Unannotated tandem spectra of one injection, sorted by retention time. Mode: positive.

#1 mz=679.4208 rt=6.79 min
mz Height
144.995 0.14
166.973 0.06
226.150 0.05
263.199 0.11
313.180 0.92
314.184 0.13
317.211 0.22
318.212 0.06
343.219 0.04
349.149 0.07
350.150 0.05
367.156 0.09
385.202 1.00
386.206 0.23
387.197 0.09
387.257 0.07
407.201 0.04

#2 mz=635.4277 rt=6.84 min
mz Height
184.071 0.04
317.207 0.37
318.212 0.10
319.215 0.07
339.192 0.22
340.193 0.08
341.207 1.00
342.210 0.20
343.215 0.07

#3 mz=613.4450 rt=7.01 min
mz Height
258.834 0.04
317.210 0.58
318.212 0.12
319.224 1.00
320.223 0.17
321.234 0.04

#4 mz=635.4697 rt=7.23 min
mz Height
157.065 0.01
211.208 0.03
221.010 0.02
285.245 0.05
286.245 0.03
291.234 0.02
301.149 0.02
319.158 0.02
319.223 0.02
320.167 0.02
333.203 0.02
351.231 0.05
375.183 0.04
385.274 0.03
425.272 0.07
633.331 0.04
633.494 0.02
635.469 1.00

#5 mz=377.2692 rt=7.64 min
mz Height
105.076 0.13
107.083 0.09
109.104 0.09
111.113 0.09
121.101 0.08
131.000 0.10
145.097 0.08
151.118 0.10
165.159 0.09
171.124 0.09
173.059 0.08
184.074 0.10
185.136 0.09
201.075 0.09
201.171 0.11
355.213 0.09
373.736 0.10
377.269 1.00

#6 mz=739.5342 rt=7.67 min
mz Height
109.106 0.04
150.140 0.04
175.081 0.04
180.911 0.04
192.117 0.04
224.942 0.04
323.220 0.04
335.169 0.07
337.266 0.04
355.966 0.04
357.159 0.04
385.188 0.06
403.269 0.09
403.315 0.04
560.387 0.04
601.520 0.05
737.406 0.05
739.535 1.00

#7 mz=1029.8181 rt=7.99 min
mz Height
79.087 0.03
145.047 0.03
187.040 0.03
343.192 0.10
361.211 0.05
362.182 0.03
366.988 0.03
367.205 0.03
385.203 0.03
482.302 0.04
600.519 0.03
624.404 0.03
691.964 0.03
771.496 0.04
929.477 0.03
997.756 0.03
1027.825 0.06
1029.819 1.00

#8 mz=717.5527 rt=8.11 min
mz Height
95.087 0.01
157.069 0.01
184.077 0.03
265.249 0.01
337.196 0.01
359.171 0.01
363.310 0.01
376.774 0.01
378.269 0.01
379.264 0.01
405.280 0.02
453.305 0.01
479.319 0.02
480.320 0.01
577.519 0.01
714.516 0.01
715.537 0.01
717.553 1.00

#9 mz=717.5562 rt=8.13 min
mz Height
133.095 0.02
151.150 0.02
184.074 0.07
359.176 0.02
360.173 0.02
362.281 0.02
363.311 0.02
379.263 0.02
380.272 0.02
385.180 0.02
405.285 0.03
417.248 0.03
479.309 0.02
480.321 0.03
577.531 0.04
579.549 0.02
593.360 0.02
717.556 1.00

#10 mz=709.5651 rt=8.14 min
mz Height
353.269 0.42
354.273 0.12
379.286 1.00
380.288 0.26
381.294 0.06

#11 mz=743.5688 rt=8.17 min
mz Height
109.106 0.10
119.912 0.04
129.058 0.04
149.136 0.04
152.977 0.04
337.208 0.05
339.288 0.05
379.280 0.08
405.286 0.05
439.328 0.05
440.329 0.05
478.336 0.07
479.318 0.10
603.536 0.28
604.543 0.07
605.549 0.05
741.622 0.05
743.567 1.00

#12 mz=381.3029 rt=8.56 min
mz Height
86.097 0.17
93.079 0.16
97.066 0.12
111.080 0.11
125.101 0.13
142.998 0.13
157.975 0.11
158.997 0.12
170.997 0.11
185.015 0.13
187.010 0.12
188.992 0.13
193.090 0.13
203.080 0.12
231.061 0.12
245.124 0.11
334.190 0.12
381.303 1.00

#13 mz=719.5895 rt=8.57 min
mz Height
151.158 0.03
184.075 0.15
185.082 0.03
310.134 0.03
339.235 0.03
361.280 0.04
363.290 0.03
363.322 0.04
365.101 0.04
365.309 0.05
366.312 0.03
378.279 0.03
381.305 0.03
556.079 0.03
577.528 0.06
578.529 0.07
681.579 0.04
719.588 1.00

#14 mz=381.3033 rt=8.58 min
mz Height
133.103 0.07
135.117 0.07
143.003 0.06
144.995 0.06
149.129 0.10
157.111 0.07
160.980 0.06
165.025 0.07
188.977 0.07
195.000 0.06
213.018 0.07
237.104 0.07
242.074 0.09
285.345 0.07
336.178 0.08
337.188 0.06
344.318 0.07
381.304 1.00

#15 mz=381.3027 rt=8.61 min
mz Height
85.069 0.08
105.071 0.09
110.066 0.07
111.114 0.09
123.120 0.09
125.094 0.08
142.999 0.13
175.997 0.07
176.987 0.08
182.126 0.08
211.024 0.07
217.123 0.07
219.073 0.09
231.049 0.08
250.069 0.08
324.249 0.08
349.316 0.08
381.304 1.00

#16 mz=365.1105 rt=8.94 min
mz Height
86.099 0.10
95.085 0.10
99.047 0.09
105.071 0.10
125.002 0.14
127.041 0.09
131.070 0.10
133.067 0.14
163.980 0.08
184.075 0.39
185.042 0.09
185.080 0.09
186.909 0.10
236.240 0.20
241.089 0.09
264.272 0.35
347.106 0.12
365.111 1.00

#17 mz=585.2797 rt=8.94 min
mz Height
173.111 0.04
224.950 0.04
227.117 0.05
241.146 0.04
271.147 0.05
286.133 0.05
294.980 0.04
299.143 1.00
300.148 0.36
301.148 0.14
325.960 0.04

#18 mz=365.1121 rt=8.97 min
mz Height
83.088 0.10
86.102 0.12
93.074 0.11
122.107 0.10
125.004 0.20
125.046 0.11
184.076 0.55
184.101 0.13
236.246 0.16
262.256 0.10
263.252 0.10
264.274 0.18
265.277 0.15
273.201 0.11
277.076 0.09
347.097 0.17
363.200 0.09
365.110 1.00

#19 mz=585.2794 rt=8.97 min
mz Height
87.045 0.11
91.888 0.11
103.082 0.13
113.135 0.10
165.131 0.10
269.249 0.10
270.256 0.11
275.213 0.10
286.135 0.26
287.138 0.11
290.169 0.10
299.144 1.00
300.148 0.14
301.150 0.18
306.209 0.18
331.188 0.10
333.215 0.11
398.115 0.10

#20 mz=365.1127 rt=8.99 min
mz Height
79.061 0.12
98.987 0.12
99.045 0.12
124.997 0.17
135.116 0.09
141.080 0.10
164.116 0.10
184.076 0.38
185.079 0.18
196.216 0.09
213.167 0.10
236.240 0.09
264.275 0.26
265.277 0.10
295.681 0.09
305.104 0.10
350.039 0.12
365.110 1.00

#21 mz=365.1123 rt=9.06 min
mz Height
86.099 0.09
87.101 0.09
95.071 0.08
123.108 0.08
125.004 0.41
184.078 0.71
184.115 0.08
185.076 0.09
200.861 0.08
203.051 0.09
236.243 0.09
254.295 0.11
264.272 0.49
265.280 0.08
282.981 0.08
303.246 0.09
340.205 0.12
365.113 1.00

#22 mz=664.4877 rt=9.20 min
mz Height
87.046 1.00
88.050 0.14
89.050 0.12
99.083 0.11
117.093 0.30
145.087 0.34
175.132 0.22
203.131 0.40
229.142 0.12
256.189 0.12
261.176 0.22
262.183 0.17
341.197 0.40
342.201 0.13
457.276 0.12
496.279 0.12
503.207 0.13
650.430 0.11

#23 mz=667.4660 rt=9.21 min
mz Height
45.912 0.18
87.046 1.00
115.076 0.23
117.093 0.27
139.073 0.24
175.138 0.18
203.133 0.30
261.173 0.22
280.193 0.18
349.269 0.19
356.215 0.18
399.250 0.17
417.253 0.30
457.291 0.18
475.300 0.33
591.377 0.18
646.441 0.19
665.411 0.19

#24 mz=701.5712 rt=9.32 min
mz Height
125.006 0.06
184.078 1.00
185.083 0.04
223.077 0.05
337.280 0.11
339.295 0.13
364.269 0.09
698.466 0.05
698.968 0.10
699.469 0.04
699.948 0.04

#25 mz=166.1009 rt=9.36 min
mz Height
83.061 0.14
107.062 0.10
110.082 0.06
111.973 0.06
124.089 1.00
125.090 0.06
149.031 0.07

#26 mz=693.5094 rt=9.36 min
mz Height
87.046 1.00
99.081 0.24
117.094 0.35
145.089 0.37
157.125 0.22
175.135 0.57
203.131 0.80
204.135 0.20
233.178 0.68
261.176 0.20
291.228 0.21
319.217 0.23
341.207 0.18
359.210 0.24
429.302 0.18
465.349 0.23
475.296 0.36
691.463 0.22

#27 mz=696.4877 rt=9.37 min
mz Height
87.047 1.00
88.051 0.26
115.077 0.26
117.094 0.31
175.135 0.24
184.073 0.21
203.134 0.35
233.176 0.62
234.187 0.24
258.179 0.23
261.177 0.47
262.258 0.34
337.280 0.52
359.208 0.25
399.246 0.21
475.292 0.24
591.383 0.26
675.959 0.27

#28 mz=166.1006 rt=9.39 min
mz Height
72.037 0.07
81.041 0.05
82.068 0.09
83.061 0.17
83.071 0.15
95.955 0.06
107.064 0.08
108.088 0.07
110.063 0.04
120.156 0.07
123.871 0.05
124.089 1.00
125.092 0.24
150.071 0.07

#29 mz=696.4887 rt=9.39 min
mz Height
87.045 0.68
88.050 0.46
99.080 0.59
117.091 0.79
157.124 0.51
203.134 1.00
233.178 0.65
261.177 0.82
262.184 0.44
262.259 0.82
280.270 0.40
341.198 0.50
365.111 0.43
417.258 0.40
475.297 0.44
591.372 0.53
675.456 0.45
675.970 0.88

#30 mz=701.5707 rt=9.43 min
mz Height
86.096 0.06
109.104 0.05
184.077 1.00
185.079 0.12
200.127 0.05
279.267 0.07
281.281 0.04
306.284 0.05
313.278 0.07
314.277 0.07
337.278 0.21
338.282 0.06
339.293 0.09
364.266 0.09
365.108 0.08
698.466 0.10
698.971 0.15
699.474 0.09

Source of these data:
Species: Homo sapiens
MS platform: maXis
Preparation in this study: Breast milk extracted with methanol or ethanol at 50% or 80%; C18 RP-UHPLC on Bruker maXis Impact, positive-mode LC-MS/MS.
Sample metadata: material: breast milk; method: C18 RP-UHPLC, positive mode, maXis Impact; extract: 80% ethanol
Title: Breast Milk metabolomics - Solvent Screen - take 2
